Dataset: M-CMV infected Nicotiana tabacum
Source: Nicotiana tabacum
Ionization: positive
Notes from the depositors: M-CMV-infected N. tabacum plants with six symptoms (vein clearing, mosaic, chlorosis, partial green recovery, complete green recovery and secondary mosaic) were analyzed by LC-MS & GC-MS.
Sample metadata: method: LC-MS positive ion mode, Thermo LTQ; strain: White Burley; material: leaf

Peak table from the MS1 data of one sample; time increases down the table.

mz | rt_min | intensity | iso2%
557.4 | 6.11 | 1.4e4 | -
407.7 | 6.11 | 2.8e4 | -
604.0 | 6.11 | 2.7e4 | -
863.9 | 6.11 | 2.4e4 | -
623.8 | 6.11 | 1.8e4 | -
622.1 | 6.11 | 1.8e4 | -
843.0 | 6.11 | 1.6e4 | -
485.4 | 6.11 | 1.1e4 | -
433.4 | 6.12 | 3.4e4 | -
917.6 | 6.12 | 3.3e4 | -
878.9 | 6.12 | 3.2e4 | -
416.5 | 6.12 | 2.9e4 | -
495.2 | 6.12 | 2.5e4 | -
479.6 | 6.12 | 2.2e4 | -
528.3 | 6.12 | 2.1e4 | -
422.2 | 6.12 | 1.9e4 | -
914.5 | 6.12 | 1.6e4 | -
717.7 | 6.12 | 1.5e4 | -
857.7 | 6.12 | 1.3e4 | -
951.0 | 6.12 | 1.3e4 | -
568.2 | 6.12 | 1.0e4 | -
482.6 | 6.13 | 2.0e4 | -
455.2 | 6.13 | 1.6e4 | -
845.5 | 6.13 | 1.4e4 | -
973.9 | 6.13 | 1.3e4 | -
557.0 | 6.13 | 2.8e4 | -
688.9 | 6.13 | 2.5e4 | -
824.7 | 6.13 | 2.4e4 | -
909.4 | 6.14 | 6.0e4 | -
979.9 | 6.14 | 5.0e4 | -
585.9 | 6.14 | 3.3e4 | -
892.8 | 6.14 | 1.5e4 | -
592.8 | 6.14 | 1.5e4 | -
694.8 | 6.14 | 1.4e4 | -
212.3 | 6.14 | 1.4e4 | -
815.7 | 6.14 | 1.3e4 | -
772.3 | 6.14 | 1.3e4 | -
687.8 | 6.14 | 1.3e4 | -
122.1 | 6.14 | 1.1e4 | -
374.4 | 6.14 | 1.1e4 | -
248.2 | 6.14 | 1.0e4 | -
980.2 | 6.15 | 4.9e4 | -
303.8 | 6.15 | 4.8e4 | -
877.8 | 6.15 | 4.4e4 | -
961.8 | 6.15 | 2.6e4 | -
999.0 | 6.15 | 2.0e4 | -
884.6 | 6.15 | 1.8e4 | -
890.3 | 6.15 | 1.7e4 | -
913.9 | 6.15 | 1.6e4 | -
742.8 | 6.15 | 1.6e4 | -
331.8 | 6.15 | 1.6e4 | -
648.5 | 6.15 | 1.5e4 | -
393.5 | 6.15 | 1.3e4 | -
324.6 | 6.15 | 1.2e4 | -
787.2 | 6.15 | 1.1e4 | -
981.2 | 6.15 | 4.9e4 | -
589.6 | 6.15 | 4.9e4 | -
965.9 | 6.15 | 4.5e4 | -
910.0 | 6.15 | 3.7e4 | -
224.2 | 6.15 | 2.3e4 | -
984.2 | 6.15 | 2.1e4 | -
964.6 | 6.15 | 1.8e4 | -
685.5 | 6.15 | 1.8e4 | -
794.7 | 6.15 | 1.5e4 | -
706.9 | 6.15 | 1.5e4 | -
392.3 | 6.15 | 1.4e4 | -
818.5 | 6.15 | 1.3e4 | -
919.5 | 6.15 | 1.2e4 | -
669.2 | 6.15 | 1.1e4 | -
780.4 | 6.15 | 1.1e4 | -
881.0 | 6.16 | 5.0e4 | -
910.5 | 6.16 | 3.4e4 | -
960.5 | 6.16 | 2.4e4 | -
863.7 | 6.16 | 2.4e4 | -
591.7 | 6.16 | 2.4e4 | -
568.7 | 6.16 | 2.1e4 | -
917.4 | 6.16 | 2.1e4 | -
896.6 | 6.16 | 2.0e4 | -
721.9 | 6.16 | 1.9e4 | -
786.5 | 6.16 | 1.8e4 | -
860.7 | 6.16 | 1.7e4 | -
628.3 | 6.16 | 1.6e4 | -
302.4 | 6.16 | 1.6e4 | -
919.9 | 6.16 | 1.5e4 | -
669.5 | 6.16 | 1.3e4 | -
866.4 | 6.16 | 1.3e4 | -
227.2 | 6.16 | 1.2e4 | -
916.0 | 6.16 | 1.1e4 | -
988.7 | 6.16 | 1.1e4 | -
586.4 | 6.17 | 5.5e4 | -
836.8 | 6.17 | 2.7e4 | -
899.9 | 6.17 | 1.9e4 | -
625.8 | 6.17 | 1.8e4 | -
599.3 | 6.17 | 1.1e4 | -
158.3 | 6.17 | 1.1e4 | -
405.4 | 6.17 | 1.0e4 | -
792.0 | 6.18 | 3.2e4 | -
983.1 | 6.18 | 2.5e4 | -
859.7 | 6.18 | 1.9e4 | -
820.7 | 6.18 | 1.7e4 | -
911.0 | 6.18 | 1.7e4 | -
925.0 | 6.18 | 1.6e4 | -
844.5 | 6.18 | 1.6e4 | -
868.2 | 6.18 | 1.4e4 | -
838.6 | 6.18 | 1.4e4 | -
443.9 | 6.18 | 1.4e4 | -
718.5 | 6.18 | 1.2e4 | -
649.6 | 6.18 | 1.1e4 | -
338.4 | 6.18 | 1.1e4 | -
551.5 | 6.18 | 1.1e4 | -
617.8 | 6.18 | 1.1e4 | -
301.3 | 6.18 | 3.6e4 | -
908.8 | 6.18 | 3.2e4 | -
875.9 | 6.18 | 2.8e4 | -
206.1 | 6.18 | 2.2e4 | -
823.7 | 6.18 | 1.9e4 | -
444.3 | 6.18 | 1.8e4 | -
892.2 | 6.18 | 1.5e4 | -
818.0 | 6.18 | 1.4e4 | -
951.9 | 6.18 | 1.3e4 | -
950.5 | 6.18 | 1.3e4 | -
664.6 | 6.18 | 1.2e4 | -
978.7 | 6.18 | 1.1e4 | -
289.2 | 6.18 | 1.1e4 | -
241.2 | 6.18 | 1.1e4 | -
854.8 | 6.19 | 2.0e4 | -
812.5 | 6.19 | 1.6e4 | -
379.4 | 6.19 | 1.4e4 | -
764.1 | 6.19 | 1.3e4 | -
225.1 | 6.19 | 1.1e4 | -
898.7 | 6.20 | 2.0e4 | -
683.6 | 6.20 | 1.7e4 | -
710.8 | 6.20 | 1.7e4 | -
692.3 | 6.20 | 1.5e4 | -
790.5 | 6.20 | 1.5e4 | -
668.1 | 6.20 | 1.4e4 | -
756.5 | 6.20 | 1.3e4 | -
721.6 | 6.20 | 1.3e4 | -
748.5 | 6.20 | 1.2e4 | -
865.5 | 6.20 | 1.1e4 | -
846.4 | 6.20 | 1.1e4 | -
881.3 | 6.21 | 5.1e4 | -
705.8 | 6.21 | 3.3e4 | -
855.5 | 6.21 | 2.5e4 | -
791.7 | 6.21 | 2.4e4 | -
997.8 | 6.21 | 2.4e4 | -
889.8 | 6.21 | 2.2e4 | -
834.6 | 6.21 | 2.1e4 | -
894.6 | 6.21 | 1.8e4 | -
663.8 | 6.21 | 1.7e4 | -
832.4 | 6.21 | 1.5e4 | -
390.5 | 6.21 | 1.5e4 | -
536.2 | 6.21 | 1.4e4 | -
239.3 | 6.21 | 1.4e4 | -
922.7 | 6.21 | 1.4e4 | -
230.2 | 6.21 | 1.4e4 | -
781.0 | 6.21 | 1.4e4 | -
948.2 | 6.21 | 1.4e4 | -
883.4 | 6.21 | 1.3e4 | -
300.3 | 6.21 | 1.3e4 | -
666.3 | 6.21 | 1.3e4 | -
572.3 | 6.21 | 1.2e4 | -
897.8 | 6.21 | 1.2e4 | -
944.7 | 6.21 | 1.2e4 | -
691.6 | 6.21 | 1.1e4 | -
311.4 | 6.21 | 1.0e4 | -
192.8 | 6.21 | 4.6e4 | -
874.8 | 6.21 | 2.7e4 | -
848.7 | 6.21 | 2.5e4 | -
224.0 | 6.21 | 2.2e4 | -
931.1 | 6.21 | 1.9e4 | -
628.8 | 6.21 | 1.6e4 | -
953.9 | 6.21 | 1.5e4 | -
819.7 | 6.21 | 1.4e4 | -
759.4 | 6.21 | 1.4e4 | -
290.2 | 6.21 | 1.3e4 | -
951.4 | 6.21 | 1.2e4 | -
179.4 | 6.21 | 1.2e4 | -
876.7 | 6.22 | 6.2e4 | -
409.2 | 6.22 | 5.2e4 | -
837.7 | 6.22 | 2.0e4 | -
664.3 | 6.22 | 1.8e4 | -
552.5 | 6.22 | 1.5e4 | -
223.1 | 6.22 | 1.4e4 | -
839.7 | 6.22 | 1.4e4 | -
840.8 | 6.22 | 1.3e4 | -
868.6 | 6.22 | 1.3e4 | -
684.5 | 6.22 | 1.3e4 | -
788.7 | 6.22 | 1.1e4 | -
843.8 | 6.22 | 1.1e4 | -
809.5 | 6.22 | 1.1e4 | -
865.8 | 6.22 | 1.1e4 | -
948.6 | 6.22 | 1.1e4 | -
344.3 | 6.22 | 1.0e4 | -
703.6 | 6.23 | 2.4e4 | -
104.0 | 6.23 | 2.3e4 | -
890.9 | 6.23 | 1.7e4 | -
462.1 | 6.23 | 1.2e4 | -
186.2 | 6.24 | 3.2e4 | -
925.7 | 6.24 | 2.7e4 | -
295.3 | 6.24 | 2.4e4 | -
668.4 | 6.24 | 2.1e4 | -
822.7 | 6.24 | 2.0e4 | -
918.7 | 6.24 | 1.7e4 | -
950.9 | 6.24 | 1.5e4 | -
831.9 | 6.24 | 1.4e4 | -
670.5 | 6.24 | 1.1e4 | -
935.8 | 6.24 | 1.1e4 | -
686.4 | 6.24 | 1.1e4 | -
782.7 | 6.24 | 1.0e4 | -
887.8 | 6.24 | 6.0e4 | -
905.2 | 6.24 | 4.7e4 | -
854.1 | 6.24 | 4.1e4 | -
852.8 | 6.24 | 3.9e4 | -
910.6 | 6.24 | 3.0e4 | -
900.8 | 6.24 | 2.7e4 | -
780.5 | 6.24 | 1.6e4 | -
941.5 | 6.24 | 1.2e4 | -
835.0 | 6.24 | 1.1e4 | -
714.1 | 6.24 | 1.0e4 | -
764.4 | 6.25 | 3.7e4 | -
863.1 | 6.25 | 3.3e4 | -
893.6 | 6.25 | 2.0e4 | -
668.0 | 6.25 | 1.6e4 | -
769.7 | 6.26 | 3.8e4 | -
637.8 | 6.26 | 3.6e4 | -
849.9 | 6.26 | 3.0e4 | -
765.5 | 6.26 | 3.0e4 | -
955.7 | 6.26 | 1.3e4 | -
771.7 | 6.26 | 1.3e4 | -
682.0 | 6.26 | 1.2e4 | -
847.7 | 6.26 | 1.0e4 | -
878.7 | 6.27 | 2.0e4 | -
684.1 | 6.27 | 1.5e4 | -
734.6 | 6.27 | 1.2e4 | -
641.7 | 6.27 | 4.3e4 | -
881.2 | 6.27 | 4.2e4 | -
828.5 | 6.27 | 2.5e4 | -
862.6 | 6.27 | 2.3e4 | -
141.1 | 6.27 | 2.0e4 | -
768.5 | 6.27 | 1.9e4 | -
827.3 | 6.27 | 1.6e4 | -
836.8 | 6.28 | 2.1e4 | -
792.5 | 6.28 | 1.8e4 | -
218.1 | 6.28 | 1.4e4 | -
627.8 | 6.28 | 1.3e4 | -
468.4 | 6.28 | 1.2e4 | -
155.0 | 6.29 | 3.3e4 | -
907.8 | 6.29 | 2.0e4 | -
791.7 | 6.29 | 1.7e4 | -
767.4 | 6.30 | 1.3e4 | -
359.2 | 6.30 | 1.0e4 | -
601.3 | 6.30 | 2.1e4 | -
929.3 | 6.30 | 1.3e4 | -
581.2 | 6.30 | 1.1e4 | -
452.2 | 6.30 | 1.1e4 | -
615.6 | 6.31 | 1.5e4 | -
165.0 | 6.32 | 3.4e4 | -
200.9 | 6.33 | 6.1e4 | -
286.3 | 6.33 | 1.9e4 | -
412.0 | 6.33 | 1.1e4 | -
376.3 | 6.33 | 1.1e4 | -
92.0 | 6.35 | 2.5e4 | -
324.4 | 6.35 | 1.6e4 | -
220.0 | 6.35 | 1.3e4 | -
303.4 | 6.36 | 1.9e4 | -
82.8 | 6.37 | 3.9e4 | -
94.2 | 6.37 | 3.4e4 | -
115.3 | 6.37 | 3.2e4 | -
287.0 | 6.37 | 3.1e4 | -
203.1 | 6.37 | 2.9e4 | -
212.1 | 6.37 | 2.0e4 | -
301.0 | 6.37 | 1.6e4 | -
285.2 | 6.37 | 1.1e4 | -
195.1 | 6.38 | 6.2e4 | -
205.1 | 6.38 | 5.2e4 | -
295.1 | 6.38 | 3.3e4 | -
193.9 | 6.38 | 3.2e4 | -
202.0 | 6.38 | 2.4e4 | -
325.4 | 6.38 | 1.0e4 | -
294.2 | 6.39 | 1.1e4 | -
305.1 | 6.40 | 2.2e4 | -
219.0 | 6.40 | 1.4e4 | -
204.1 | 6.41 | 3.5e4 | -
231.1 | 6.41 | 1.1e4 | -
297.9 | 6.43 | 1.1e4 | -
105.1 | 6.44 | 3.9e4 | -
295.8 | 6.44 | 3.7e4 | -
222.1 | 6.44 | 1.2e4 | -
243.2 | 6.44 | 1.1e4 | -
260.1 | 6.44 | 1.0e4 | -
186.1 | 6.45 | 5.1e4 | -
188.0 | 6.45 | 2.1e4 | -
216.1 | 6.45 | 1.7e4 | -
233.2 | 6.46 | 1.1e4 | -
212.9 | 6.47 | 2.8e4 | -
303.4 | 6.48 | 1.7e4 | -
232.0 | 6.48 | 1.5e4 | -
246.0 | 6.48 | 1.2e4 | -
301.2 | 6.48 | 1.0e4 | -
115.2 | 6.49 | 3.5e4 | -
200.1 | 6.49 | 3.0e4 | -
324.5 | 6.50 | 1.0e4 | -
309.1 | 6.51 | 1.3e4 | -
233.2 | 6.60 | 1.2e4 | -
303.4 | 6.61 | 1.7e4 | -
80.2 | 6.61 | 1.7e4 | -
160.2 | 6.61 | 1.7e4 | -
246.0 | 6.61 | 1.4e4 | -
209.2 | 6.61 | 2.6e4 | -
210.9 | 6.61 | 1.7e4 | -
241.0 | 6.61 | 1.1e4 | -
245.2 | 6.61 | 1.1e4 | -
254.0 | 6.61 | 1.1e4 | -
310.0 | 6.62 | 1.5e4 | -
303.5 | 6.73 | 1.5e4 | -
120.9 | 6.83 | 5.9e4 | -
134.1 | 6.87 | 3.8e4 | -
120.2 | 6.87 | 3.3e4 | -
303.4 | 6.94 | 1.2e4 | -
